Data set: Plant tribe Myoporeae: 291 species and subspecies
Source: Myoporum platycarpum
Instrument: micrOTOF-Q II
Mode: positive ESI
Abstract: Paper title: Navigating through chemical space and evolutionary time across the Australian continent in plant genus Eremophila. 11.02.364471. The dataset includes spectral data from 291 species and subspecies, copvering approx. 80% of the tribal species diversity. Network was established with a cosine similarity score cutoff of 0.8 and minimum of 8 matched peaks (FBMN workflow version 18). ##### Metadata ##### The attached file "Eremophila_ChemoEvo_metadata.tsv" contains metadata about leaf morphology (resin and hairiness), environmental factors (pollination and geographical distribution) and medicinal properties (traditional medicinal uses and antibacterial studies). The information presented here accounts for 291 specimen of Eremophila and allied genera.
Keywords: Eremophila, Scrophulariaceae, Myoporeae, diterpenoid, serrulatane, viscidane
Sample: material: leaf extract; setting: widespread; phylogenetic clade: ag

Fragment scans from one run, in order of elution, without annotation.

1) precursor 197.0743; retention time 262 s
strong (>30%): 81.0703
medium (5-30%): 133.0617 121.0600 115.0538 113.9543 105.0724 95.0820 82.0717 79.0536 77.0396 71.0127
weak (<5%): 183.0769 161.0588 123.0819 109.0643 91.0576 67.0528

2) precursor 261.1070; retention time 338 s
strong (>30%): 199.0768 143.0862 128.0623
medium (5-30%): 243.0950 217.0870 200.0771 197.0972 182.0881 179.0843 171.1126 171.0773 169.0992 159.1196 145.1042 145.0656 141.0689 131.0829 129.0665 117.0702 105.0973 105.0688 97.0287 95.0102 91.0532
weak (<5%): 215.1044 166.0781 155.0780 154.0863 121.0625 115.0510 111.0932 111.0476 93.0773

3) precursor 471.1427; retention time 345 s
strong (>30%): 163.0399 85.0287
medium (5-30%): 325.0891 164.0422 147.0630 129.0557 71.0485
weak (<5%): 326.0998 307.0750 292.0755 181.0497 165.0515 135.0344 127.0378 103.0598 97.0277 72.0528

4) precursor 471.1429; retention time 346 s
strong (>30%): 163.0396 85.0281 71.0493
medium (5-30%): 325.0904 164.0415 129.0551
weak (<5%): 309.0952 181.0388 147.0675 127.0389 87.0413 86.0317

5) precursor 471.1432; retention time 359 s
strong (>30%): 163.0385 85.0285
medium (5-30%): 325.0898 181.0477 164.0412 129.0555 71.0483
weak (<5%): 326.0978 147.0679 127.0389 75.0423

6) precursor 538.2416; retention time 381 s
strong (>30%): 261.1127 167.1051 149.0958
medium (5-30%): 329.1542 311.1505 293.1826 293.1397 278.1395 262.1174 195.0706 121.1082 81.0680
weak (<5%): 263.1105 177.0947 177.0603 175.0864 93.0687

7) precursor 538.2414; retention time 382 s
strong (>30%): 311.1518 261.1105 149.0954
medium (5-30%): 329.1551 293.1377 279.1436 278.1379 262.1123 177.0515 167.1051 145.0482 81.0699
weak (<5%): 423.6633 329.2154 321.1451 279.2227 279.1855 195.0619 168.1007

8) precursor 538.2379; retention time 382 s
strong (>30%): 261.1113 149.0971
medium (5-30%): 329.1602 311.1524 293.1410 279.1369 278.1385 263.1189 262.1126 167.1089 81.0700
weak (<5%): 261.1945 235.0858 195.0639 187.1612 177.0581 149.0627 145.0490 121.1029

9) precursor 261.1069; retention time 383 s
strong (>30%): 199.0746 197.0969 179.0855 171.0819 169.1016 154.0793 145.0652 143.0869 141.0688 129.0686 128.0623 117.0715
medium (5-30%): 261.1050 243.1004 225.0885 217.0836 215.1085 207.0850 198.0963 187.1146 182.0715 181.1040 180.0889 170.1026 167.0869 166.0786 156.0929 155.0804 153.0723 146.0710 133.0638 105.0708 97.0285 91.0540 79.0527 69.0324

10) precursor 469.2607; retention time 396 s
strong (>30%): 175.1696 157.1588 83.0860
medium (5-30%): 323.0928 257.9698 241.0721 176.1733 163.0387 158.1586 149.1003 145.0497 139.1464 133.0468 129.0462 115.0417 97.1002 97.0248 81.0668 69.0677

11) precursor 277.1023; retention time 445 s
strong (>30%): 95.0128
medium (5-30%): 241.0820 214.1103 199.0794 171.0718 165.0566 161.0569 145.0618 119.0780 115.0445 97.0280

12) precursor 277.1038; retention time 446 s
strong (>30%): 95.0124
medium (5-30%): 231.1055 165.0562 161.0626 145.0665 137.0603 136.0800 111.0441 97.0296 96.0178
weak (<5%): 185.0454 175.0730 171.0743 167.0818 159.0811

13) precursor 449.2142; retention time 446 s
strong (>30%): 149.0958
medium (5-30%): 311.1486 293.1461 167.1069 150.0979 121.1063 111.0453 93.0695 85.0297
weak (<5%): 312.1458 251.1267 229.0872 145.0474 126.0630 121.0674 109.0293 81.0321 65.0400

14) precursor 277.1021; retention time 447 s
strong (>30%): 161.0584 95.0131
medium (5-30%): 231.1179 165.0554 135.0389 121.0653 108.0972 97.0288 95.0449
weak (<5%): 213.0838 162.0611 132.0751 69.0301

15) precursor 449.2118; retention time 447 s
strong (>30%): 149.0960
medium (5-30%): 311.1484 293.1321 167.1056 150.0972 127.0376 121.1029 121.0649 111.0451 93.0697 85.0306
weak (<5%): 312.1502 287.0501 251.1254 168.1116 119.0875 109.0287 96.8980 79.0530

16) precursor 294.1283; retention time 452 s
strong (>30%): 165.0549 95.0121
medium (5-30%): 259.1008 232.1015 231.1010 214.0839 213.0933 197.1245 171.0883 167.0901 161.0605 158.0922 154.0697 149.0903 149.0601 147.0521 145.0654 111.0459 97.0311 96.0168 95.0468

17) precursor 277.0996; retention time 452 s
strong (>30%): 95.0126
medium (5-30%): 231.1245 214.1140 171.0775 165.0509 163.0679 161.0595 147.0434 97.0287 95.0473
weak (<5%): 155.0953 148.0604 137.0619 135.0797 119.0808 109.0659 96.0128

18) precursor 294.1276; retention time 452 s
strong (>30%): 165.0560 95.0128
medium (5-30%): 231.1040 213.0911 211.0675 199.0779 185.0963 163.0755 162.0613 161.0600 111.0405 97.0298
weak (<5%): 211.1071 166.0542 143.1109 137.0536 100.0531 98.0592 96.0156

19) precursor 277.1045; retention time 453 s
strong (>30%): 95.0131
medium (5-30%): 165.0570 161.0593 137.0643 123.0453 105.0707 97.0275
weak (<5%): 241.1216 231.0967 213.0888 206.1510 185.1152 171.0826 159.0788 135.0840 107.0836 99.0475 96.0154 69.0322

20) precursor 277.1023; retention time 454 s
strong (>30%): 95.0125
medium (5-30%): 165.0554 162.0656 161.0593 157.0917 97.0286 96.0189
weak (<5%): 231.1076 184.0853 143.0829 139.0342 135.0763 91.0550

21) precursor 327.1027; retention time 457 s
strong (>30%): 147.0454
medium (5-30%): 297.0655 291.0876 219.1910 179.0748 163.0361 148.0605 121.1029 119.0521 93.0692 85.0267 81.0312
weak (<5%): 165.1456

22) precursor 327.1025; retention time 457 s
strong (>30%): 147.0438
medium (5-30%): 291.0820 167.0977 166.0766 163.0407 149.1102 149.0482 148.0463 121.0994 109.0289 93.0756 91.0590 85.0259 77.0369

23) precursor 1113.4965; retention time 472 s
strong (>30%): 539.2471 521.2369 347.1689 329.1590 311.1493 211.0971 193.0869
medium (5-30%): 558.2545 557.2631 540.2489 522.2425 507.2184 489.2166 348.1780 330.1627 312.1538 212.1020 194.0884 167.1058
weak (<5%): 1021.8854 557.3633 541.2886 541.2457 503.2222 490.2213 367.0325 349.1670 293.1289 213.0933 193.1888 179.0683 149.1071

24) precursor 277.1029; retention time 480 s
strong (>30%): 213.0903 159.0801 97.0289
medium (5-30%): 242.0785 214.0973 198.0679 195.0784 185.0956 170.0689 169.0984 167.0831 161.0611 160.0815 157.1006 149.0573 147.0451 143.0802 142.0776 137.0586 134.0705 133.0628 129.0746 121.0638 119.0709 109.0647 105.0699 81.0695 77.0361
weak (<5%): 199.0695 197.0965 186.1084 171.0798 93.0686 93.0348 79.0513 69.0336

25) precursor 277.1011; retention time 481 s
strong (>30%): 213.0911 159.0800 97.0291
medium (5-30%): 198.0672 195.0788 185.0956 170.0707 169.1025 167.0828 161.0623 160.0861 157.0998 149.0589 143.0840 142.0776 137.0607 133.0638 129.0727 121.0674 109.0643 93.0667 91.0511 81.0711 79.0532 69.0356
weak (<5%): 241.0906 215.0945 199.0711 169.0616 168.0888 165.0715 157.0629 147.0434 145.0656 115.0551 106.0812

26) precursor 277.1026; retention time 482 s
strong (>30%): 213.0918 159.0795 97.0284
medium (5-30%): 214.0914 198.0706 195.0846 185.0942 167.0868 160.0811 157.1002 149.0616 147.0436 142.0764 137.0591 133.0643 119.0544 109.0646 105.0693 93.0695 81.0698 69.0313
weak (<5%): 241.0839 196.0950 186.0989 170.0748 161.0639 155.0861 143.0809 141.0678 135.0427 131.0432 129.0715 128.0601 121.0644 103.0545 91.0533

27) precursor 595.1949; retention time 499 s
strong (>30%): 177.0550
medium (5-30%): 339.1038 317.0660 285.0749 179.0741 178.0603
weak (<5%): 448.1320 447.1287 340.1017 321.1025 287.0691 286.0824 151.0725 146.0360 145.0303

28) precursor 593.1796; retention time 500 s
strong (>30%): 285.0771 177.0545
medium (5-30%): 448.1427 447.1277 339.1101 287.0639 286.0776 179.0740 178.0550 129.0513 85.0251
weak (<5%): 490.2198 145.0289

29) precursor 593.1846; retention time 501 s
strong (>30%): 285.0763 177.0558
medium (5-30%): 448.1599 447.1317 317.0589 287.0583 286.0822 129.0474 85.0282

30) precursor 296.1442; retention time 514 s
strong (>30%): 243.1014 165.0891 147.0804 119.0856 97.0277 91.0527
medium (5-30%): 261.1129 244.1029 225.0903 215.1075 197.0976 196.0868 187.1212 179.0819 169.1015 165.1251 154.0741 149.0693 148.0846 146.0710 145.0623 137.0967 129.0683 122.0713 121.0996 121.0661 121.0317 113.0233 109.0986 109.0660 105.0695 98.0303 95.0875 93.0704 81.0685 67.0660

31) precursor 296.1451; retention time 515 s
strong (>30%): 243.1009 215.1048 165.0915 147.0805 119.0846 97.0288 91.0537
medium (5-30%): 261.1349 261.1045 244.1046 226.0870 225.0853 216.1033 199.1117 197.0961 187.1133 169.1029 161.0958 149.0667 148.0850 137.0563 121.1005 111.0444 109.1004 109.0283 95.0831 93.0687
weak (<5%): 214.0875 179.0901 173.0904 170.1127 154.0757 145.0640 135.0776 120.0881 110.1034

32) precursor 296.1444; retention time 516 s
strong (>30%): 243.0999 215.1064 165.0895 147.0816 119.0849 91.0537
medium (5-30%): 261.1136 244.1025 233.1312 225.0927 197.0984 189.0896 187.1095 184.0819 173.0979 172.0852 169.0972 159.0844 148.0831 145.0626 137.0942 135.0752 121.1037 117.0717 111.0449 109.1019 109.0293 107.0862 97.0289 95.0850 93.0696 92.0697 69.0324 67.0529
weak (<5%): 179.0801 105.0712

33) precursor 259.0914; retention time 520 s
strong (>30%): 97.0287
medium (5-30%): 243.1018 213.0997 197.0956 185.0933 182.0742 170.0723 169.0869 167.0856 161.0572 157.1467 157.1015 154.0776 152.0605 145.0617 143.0854 142.0749 141.0703 135.0786 134.0714 133.0633 130.0871 129.0672 121.0659 119.0844 109.0259 106.0722 105.0709 98.0316 93.0702 91.0553 69.0339
weak (<5%): 162.0682 144.0920 79.0770 79.0542

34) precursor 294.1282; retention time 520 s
strong (>30%): 241.0856 185.0959 97.0287
medium (5-30%): 259.0920 243.0949 242.0947 231.1002 225.1060 215.1256 213.0896 197.1009 196.0853 195.0840 187.1149 186.1064 175.0698 169.0943 163.0786 162.0713 161.0588 160.0324 158.1008 157.1004 149.0414 147.0802 143.0868 142.0753 135.0812 133.0648 121.0965 121.0633 119.0828 114.1040 109.0246 105.0688 91.0544

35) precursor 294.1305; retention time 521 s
strong (>30%): 213.0935 161.0589 97.0294
medium (5-30%): 259.0952 243.1020 241.0878 231.1070 199.0751 197.0990 185.0976 169.0919 167.0850 163.0752 162.0717 157.1009 147.0823 142.0789 134.0751 129.0672 109.0358 105.0706 69.0325
weak (<5%): 216.1061 214.0934 198.0704 197.0533 195.0846 187.1021 186.1002 175.1100 169.1260 145.0640 135.0796 133.0645 121.0667 81.0289

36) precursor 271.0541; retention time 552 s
strong (>30%): 199.0719 153.0139 149.0252 138.0714
medium (5-30%): 169.0616

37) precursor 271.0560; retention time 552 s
strong (>30%): 271.0566
medium (5-30%): 199.0813 153.0189
weak (<5%): 227.0971 197.1973

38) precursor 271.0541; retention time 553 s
strong (>30%): 199.0751 153.0229 149.0245
medium (5-30%): 227.0674 226.0901

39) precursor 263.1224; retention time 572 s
strong (>30%): 135.0803 119.0847 105.0691 91.0529
medium (5-30%): 245.1163 217.1186 199.1134 198.0955 197.0968 187.1099 182.0990 181.1022 171.1183 169.1012 165.0688 159.0800 157.0985 156.0936 148.0885 147.0784 145.1013 143.0855 142.0747 133.0948 131.0852 121.0645 120.0895 117.0691 111.0442 107.0880 97.0264 95.0856 95.0486 79.0533 69.0352 67.0532

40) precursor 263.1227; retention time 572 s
strong (>30%): 197.0977 169.1000 143.0867 135.0805 131.0841 119.0867 105.0690
medium (5-30%): 245.1181 243.0965 217.1231 199.1107 198.1000 182.0706 181.0963 171.1155 170.1034 159.0813 156.0913 155.0819 154.0787 148.0887 147.0856 145.1006 141.0686 136.0828 133.0640 129.0718 121.0641 97.0278 95.0495 93.0699 91.0564 81.0686 79.0542 69.0343 67.0546
